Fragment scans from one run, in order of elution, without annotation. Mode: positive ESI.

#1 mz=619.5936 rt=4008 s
strong (>30%): 345.3017 363.3255
medium (5-30%): 135.1173 191.1870 261.3098 263.2829 281.2518 297.2567 373.4032 379.4428 391.4006
weak (<5%): 149.1241 193.2428 219.2243 321.3661

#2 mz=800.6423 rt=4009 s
strong (>30%): 184.0819 782.8732
medium (5-30%): 545.5449 546.5403 547.5465 548.3661 676.7947 686.8672 741.6105 780.6384
weak (<5%): 762.1824 790.8097

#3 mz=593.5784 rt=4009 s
strong (>30%): 95.0844 97.1000 109.0998 123.1154 239.2333 297.2745 310.3060 593.5773
medium (5-30%): 99.1157 111.1155 113.1310 125.1312 127.1464 137.1307 151.1459 165.1627 257.2444 309.3216 327.3322 353.3360 432.9462
weak (<5%): 325.3094

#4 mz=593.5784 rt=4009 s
strong (>30%): 127.1284 141.1617 155.1704 183.1880 211.1397 239.2833 281.2881 309.3199 319.3465 337.3560
medium (5-30%): 113.1087 137.0815 253.3122 254.3146 263.3194 296.2180 310.3651 325.3301 336.2148 574.7209 575.4221 576.0684

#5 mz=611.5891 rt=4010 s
strong (>30%): 256.2470 283.2008 357.0927 542.5239 593.7418 594.6648
medium (5-30%): 184.1785 281.9922 298.3363 307.2746 348.3277 355.0321 356.4023 373.2123 416.2100 418.2359 512.3419 522.3422 555.4730 592.2560 595.4405 602.6840

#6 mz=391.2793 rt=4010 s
strong (>30%): 195.0515 238.9553 280.1182 294.2928 373.3417
medium (5-30%): 162.0765 209.1279 215.1535 253.2467 285.2813 374.1051 380.0706

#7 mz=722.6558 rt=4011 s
strong (>30%): 184.0706
medium (5-30%): 185.0741 186.0748
weak (<5%): 310.3062 704.6818

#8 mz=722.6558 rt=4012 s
strong (>30%): 183.9818 423.4707 687.7056 704.8402 705.7511
medium (5-30%): 185.0392 313.3010 338.3269 339.3255 449.4936 686.7982
weak (<5%): 186.0579

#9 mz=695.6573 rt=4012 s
strong (>30%): 311.2288 312.2553 677.6302 678.7430
medium (5-30%): 309.2913 340.3787 387.3720 439.4102 471.5482 551.4825 580.6086 619.5654 635.4539 636.3448 637.2149 639.5267 642.7463 660.8134 666.0387 676.7946 679.4570 686.3566

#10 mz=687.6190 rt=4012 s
strong (>30%): 95.0844 97.1000 109.0998 687.6179
medium (5-30%): 93.0687 107.0841 111.1154 121.0996 123.1152 135.1149 137.1306 149.1304 151.1458 163.1459 165.1614 247.2383 265.2490 292.2957 315.2635 320.3268 331.3316 349.3417

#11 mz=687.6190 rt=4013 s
strong (>30%): 265.2293 349.3280 405.3802 613.6212 669.7135
medium (5-30%): 247.2081 292.3458 293.2080 315.2976 320.3275 321.2926 331.2967 375.3970 377.3747 387.4446 391.3301 423.4651 431.3667 595.6196 631.6165 668.7798
weak (<5%): 347.3228

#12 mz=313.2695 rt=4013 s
strong (>30%): 313.2695
medium (5-30%): 95.0844 109.0998 257.2440
weak (<5%): 91.0532 97.1000 101.0582 103.0740 111.1157 117.0896 123.1153 125.1310 137.1307 151.1461 165.1613 221.2222 239.2336

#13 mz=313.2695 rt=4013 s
strong (>30%): 239.1773 257.1688
medium (5-30%): 81.0745 95.0824 97.1026 109.0790 111.1423 123.0686 137.0838 151.1531 221.2510 295.1828

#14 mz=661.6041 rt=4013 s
strong (>30%): 95.0844 97.1000 109.0998 292.2958 293.2993
medium (5-30%): 93.0687 107.0841 111.1154 121.0995 123.1153 135.1150 137.1306 149.1305 264.2647 280.2962 281.2997 310.3063 311.3096 661.6003
weak (<5%): 265.2663

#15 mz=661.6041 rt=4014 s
strong (>30%): 292.3180 293.3217 349.3710 642.7745 643.7308
medium (5-30%): 239.2199 265.2489 310.3238 321.3547 331.3158 377.4213 405.3898 587.6812 631.7125
weak (<5%): 433.5193 630.7874

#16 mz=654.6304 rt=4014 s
strong (>30%): 636.6121 637.4783
medium (5-30%): 203.1350 283.2501 300.9463 353.4075 369.4011 371.2841 508.3877 526.5836 540.5078 581.2330 594.5275 597.8213 599.3218 601.2487 618.8292 619.7311 624.5991 638.3224 639.0955 645.8729

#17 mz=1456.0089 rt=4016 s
strong (>30%): 604.6370 605.7158 851.5560 877.7351
medium (5-30%): 577.5900 578.6057 580.1402 581.5941 833.5841 847.4192 850.3833 852.5560 853.6324 855.6653 865.9463 876.5883 878.4694 879.7766 880.7394 1271.0020 1298.4236

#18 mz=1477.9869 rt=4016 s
strong (>30%): 274.9652 601.5105 603.5254
medium (5-30%): 95.0844 256.9550 265.2488
weak (<5%): 121.0995 602.5129

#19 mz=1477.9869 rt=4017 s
strong (>30%): 601.6208 603.5939 875.5436 877.5712
medium (5-30%): 602.6169 876.5831
weak (<5%): 857.5305

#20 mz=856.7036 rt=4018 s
strong (>30%): 184.0928
medium (5-30%): 185.1976 186.0764 547.4189 733.6869 796.7726 797.7391 809.8459 812.8851 819.7542 820.6954 822.4218 838.2415 839.2664 840.1467
weak (<5%): 247.2801 578.8641 758.7725

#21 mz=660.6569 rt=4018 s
strong (>30%): 292.2958
medium (5-30%): 264.2649 280.2961 310.3061
weak (<5%): 282.2753

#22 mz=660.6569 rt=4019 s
strong (>30%): 292.2611 642.7014 660.6633
medium (5-30%): 264.2203 630.7620
weak (<5%): 310.3061 368.3717

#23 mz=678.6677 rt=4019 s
strong (>30%): 133.0843 184.0708 678.6718
medium (5-30%): 100.9091 121.0632 124.9986 165.0896 177.1101 196.8701 247.2014 265.9321 273.2136 291.2276 292.2969 303.2728 421.0836 460.2665 483.1071 503.4096 520.6403 574.3737 660.6594

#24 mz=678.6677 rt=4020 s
strong (>30%): 660.6834 661.4908
medium (5-30%): 184.0116 662.3606
weak (<5%): 642.6583

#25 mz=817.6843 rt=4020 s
strong (>30%): 184.0592 463.2725
medium (5-30%): 185.0204 518.2737 612.6401 693.7666 758.3223 774.6251 796.2395 799.6705
weak (<5%): 462.2337 549.5372 561.5232 566.4083 635.6635

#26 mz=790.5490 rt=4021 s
strong (>30%): 183.9928 605.6575 773.8480
medium (5-30%): 494.5082 496.5530 526.6896 666.8226 667.6891 697.3844 717.3170 731.5662 744.7325 747.4882 770.8807 772.6492 781.7999
weak (<5%): 371.0806 456.2700 734.9556 756.3715

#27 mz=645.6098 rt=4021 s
strong (>30%): 95.0843 97.0999 109.0998 111.1153
medium (5-30%): 93.0686 107.0841 121.0996 123.1152 135.1149 137.1306 149.1300 151.1459
weak (<5%): 125.1307

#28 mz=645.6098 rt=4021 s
strong (>30%): 363.3409 389.3815
medium (5-30%): 177.1043 219.2769 233.2255 247.1754 263.3186 289.3162 291.2839 307.3623 345.3792 371.4101 373.3929 391.3974 627.5814 628.5684
weak (<5%): 149.1323 151.1519 205.1770 335.3520 377.4243 585.5955

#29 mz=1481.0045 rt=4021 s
strong (>30%): 274.9651 604.5273
medium (5-30%): 95.0840 135.1147 166.9704 184.0706 256.9548 275.9677 276.9695 290.9421 358.8635 360.7874 458.3217 603.5197 605.5300 606.5332 740.2590 794.5781 1094.4792 1176.7451 1264.3380 1298.2394

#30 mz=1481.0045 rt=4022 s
strong (>30%): 603.6299 604.6134 876.5732 877.5436 878.5687 879.5601 880.5643
medium (5-30%): 601.5948 602.6941 605.6675 606.7407 860.6625 861.5612 875.5582 881.5552 893.6763 1463.6304

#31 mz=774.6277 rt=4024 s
strong (>30%): 183.9752
medium (5-30%): 731.5662

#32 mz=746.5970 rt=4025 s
strong (>30%): 184.0240 746.5913
medium (5-30%): 185.0178
weak (<5%): 463.2690

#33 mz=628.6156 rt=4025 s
strong (>30%): 145.0822 184.0746 250.1954 275.3192 305.3430 346.3365 433.3701 453.3752 530.6806 543.0159 572.7433 586.1334 600.4800 610.2541
medium (5-30%): 163.0632 185.1723 262.0786 265.2388 266.3329 290.3087 302.7425

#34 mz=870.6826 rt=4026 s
strong (>30%): 183.9894
medium (5-30%): 852.9604
weak (<5%): 606.7141 746.8751 811.6433 842.4253

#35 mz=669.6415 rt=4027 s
strong (>30%): 311.3197 651.6745 652.5269
medium (5-30%): 269.2908 283.2205 284.2713 312.2901 529.4899 545.5187 571.5943 609.4691 610.5477 611.4055 633.4901 653.9415
weak (<5%): 313.2713 329.1832 409.3707 581.6420 584.7963 607.4205 660.5966

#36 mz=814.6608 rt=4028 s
strong (>30%): 184.0471 392.1208 423.4950 458.1059 516.4148 553.6353 628.4814 691.7052 755.6774 796.8271 802.2709
medium (5-30%): 208.0368 293.3211 519.5861 552.6637 560.5473 592.7297 698.7566 754.8672 768.9944 797.5682

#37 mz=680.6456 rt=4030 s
strong (>30%): 424.3995 663.7067
medium (5-30%): 157.9871 265.1771 363.2060 369.2660 452.4393 453.4003 487.4545 493.5171 523.5259 551.4648 601.2210 605.0615 621.7661 622.7159 624.4676 625.6219 645.9395 662.9190 664.7684 672.9742

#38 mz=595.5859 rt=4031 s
strong (>30%): 95.0843 97.1001 109.0999 316.8985 400.9912 595.5853
medium (5-30%): 96.0876 99.1156 110.1031 111.1151 113.1309 123.1152 127.1461 137.1306 151.1472 169.1927 171.0745 239.2334 240.2359 297.2753 298.2788 361.1485

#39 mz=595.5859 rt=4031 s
strong (>30%): 156.1447 170.1519 225.2268 282.2759 298.3737 310.3140 319.3590 337.3424 339.2740 400.9627 536.4243 577.6442 578.5987
medium (5-30%): 142.1111 183.1231 184.2165 212.2345 239.2968 311.2051 321.2922 575.2838 576.5963

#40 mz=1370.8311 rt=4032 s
strong (>30%): 825.5543 1048.9740 1126.1609 1313.2161 1353.3304 1354.3203
medium (5-30%): 627.7102 701.2693 720.8618 771.7289 845.8398 874.8683 904.6208 935.9176 985.7935 1016.8173 1019.0813 1143.7004 1205.6831 1284.6912 1311.3413 1317.3016

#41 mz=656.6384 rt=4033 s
strong (>30%): 439.4425 621.7982 638.6576 639.6475
medium (5-30%): 383.3809 400.4839 411.4076 436.4082 453.3886 467.4941 485.1336 495.5270 509.5088 518.5880 551.5443 596.6001 597.4224 598.6543 613.5939 615.4384 620.8912 647.7048

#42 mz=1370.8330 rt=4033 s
strong (>30%): 1073.4318 1352.5032
medium (5-30%): 603.3165 759.6667 762.6276 768.5854 810.8707 825.6747 975.0120 1028.5811 1040.9694 1066.1879 1099.4589 1100.3549 1116.0062 1189.7712 1274.2372 1284.2192 1314.2047 1325.1691 1338.3918 1353.4440

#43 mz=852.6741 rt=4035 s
strong (>30%): 184.0074 793.6505
medium (5-30%): 255.1702 483.2870 496.3694 566.5189 578.7615 588.3188 627.8889 711.6434 715.7095 730.0903 765.6675 792.9106 794.3582 809.6726 810.3209 825.7325 834.9845
weak (<5%): 668.8102

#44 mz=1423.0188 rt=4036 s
strong (>30%): 576.6416 601.7373 847.5692 850.7372 875.8508 1125.4668 1259.8718 1404.2537
medium (5-30%): 573.5685 691.8268 822.4652 997.7107 1083.9045 1111.0728 1208.3219 1269.2614 1270.0630 1280.6537 1300.6952 1341.1028 1370.2567 1397.2642

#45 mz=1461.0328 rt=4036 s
strong (>30%): 340.3620 852.7462 860.7277 877.7113 968.8743 1172.6346 1180.8359 1348.4073 1375.8440 1401.0599 1443.5946
medium (5-30%): 574.9468 842.6699 872.4581 894.4431 1128.0537 1328.3953 1402.3564 1418.3853 1442.2975 1444.3197 1451.0404

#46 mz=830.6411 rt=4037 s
strong (>30%): 184.0272 689.7341
medium (5-30%): 185.0676 812.7720
weak (<5%): 186.1472

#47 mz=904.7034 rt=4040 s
strong (>30%): 184.0259 844.7904 845.8066
medium (5-30%): 763.8143
weak (<5%): 843.7913 887.0464

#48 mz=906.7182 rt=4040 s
strong (>30%): 183.9977 847.6914
medium (5-30%): 185.0265 592.5682 723.7009 765.7977 846.7235
weak (<5%): 888.0497

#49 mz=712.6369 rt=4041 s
strong (>30%): 95.0844 109.0998 439.3725 467.4028 495.4337 523.4647
medium (5-30%): 97.1000 111.1155 123.1153 137.1306 155.1410 183.1717 211.2026 239.2334
weak (<5%): 165.1615

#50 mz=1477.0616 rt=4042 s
strong (>30%): 274.9653 601.5095 602.5136
medium (5-30%): 95.0844 256.9533 1298.2458
weak (<5%): 265.2496 603.5295 793.1548

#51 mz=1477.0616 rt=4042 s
strong (>30%): 601.5780 875.5547 876.5302
medium (5-30%): 602.5829 603.5945 857.5610 873.5315 874.5752 877.6158 878.6772
weak (<5%): 855.6025 899.5746 901.5387

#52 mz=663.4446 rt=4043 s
strong (>30%): 607.4196
medium (5-30%): 551.3785 645.6920
weak (<5%): 608.1000

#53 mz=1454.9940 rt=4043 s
strong (>30%): 274.9651
medium (5-30%): 95.0843 256.9548 265.2482 577.5092 578.5131 603.5257 604.5281
weak (<5%): 109.0998

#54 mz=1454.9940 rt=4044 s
strong (>30%): 577.5734 603.6094 851.5548 852.5648 877.5957 878.5594
medium (5-30%): 575.6191 576.5946 578.6126 604.5947 605.7091 849.5206 850.5708 853.5244 876.7389 879.6110 880.6045
weak (<5%): 833.5952 859.6206

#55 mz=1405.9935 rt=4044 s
strong (>30%): 586.5850 632.5844 691.6663 746.6085 803.9364 877.9132 918.6138 937.0219 978.0471 1005.8593 1101.6091 1106.3265 1204.6204 1216.9991 1274.0010 1320.9673 1339.2126 1348.0092 1349.2123 1370.2266 1387.7156 1388.4932

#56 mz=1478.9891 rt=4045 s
strong (>30%): 274.9652
medium (5-30%): 95.0843 97.1000 109.0998 121.0995 135.1149 176.9897 194.9999 256.9548 265.2491 603.5250
weak (<5%): 123.1153

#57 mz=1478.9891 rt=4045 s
strong (>30%): 603.6152 877.5642
medium (5-30%): 601.6089 602.6240 604.6112 875.5845 876.6028 878.5675 879.5393

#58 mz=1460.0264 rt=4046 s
strong (>30%): 599.8898 608.6767 660.5133 714.7170 785.7144 823.6173 827.7257 854.7106 857.5072 859.5762 871.5947 873.5204 897.5580 1017.9384 1090.6631 1092.4158 1286.4900 1298.1619 1415.1176 1441.8182 1442.5541 1443.2467

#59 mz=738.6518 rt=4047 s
strong (>30%): 95.0844 439.3724 465.3875 467.4026 493.4183 521.4486 549.4799
medium (5-30%): 97.1000 109.0998 111.1154 121.0996 123.1153 135.1150 137.1307 155.1409 183.1718 211.2025 237.2180 239.2333 265.2489 495.4342 577.5106

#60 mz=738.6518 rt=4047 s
strong (>30%): 389.3713 593.6584 615.7018 721.6504
medium (5-30%): 299.2383 379.3262 430.5159 453.4530 457.3819 467.5336 550.5562 561.8023 591.4879 592.5869 619.9911 641.5801 646.2510 663.4032 669.1434 674.7118 679.8820 719.8899

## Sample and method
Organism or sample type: Homo sapiens
Mass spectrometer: LTQ Orbitrap Velos
Run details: method: lipidomics LC-MS/MS, positive mode, C18 column, LTQ Orbitrap Velos; material: cultured lung cells, lipid extract; extract: MPLEx chloroform/methanol, organic phase (lipids); strain: Calu-3; treatment: pandemic H1N1 influenza virus (Cal04); time: 7 h
Study: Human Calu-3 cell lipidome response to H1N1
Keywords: omics, lipidomics, H7N9
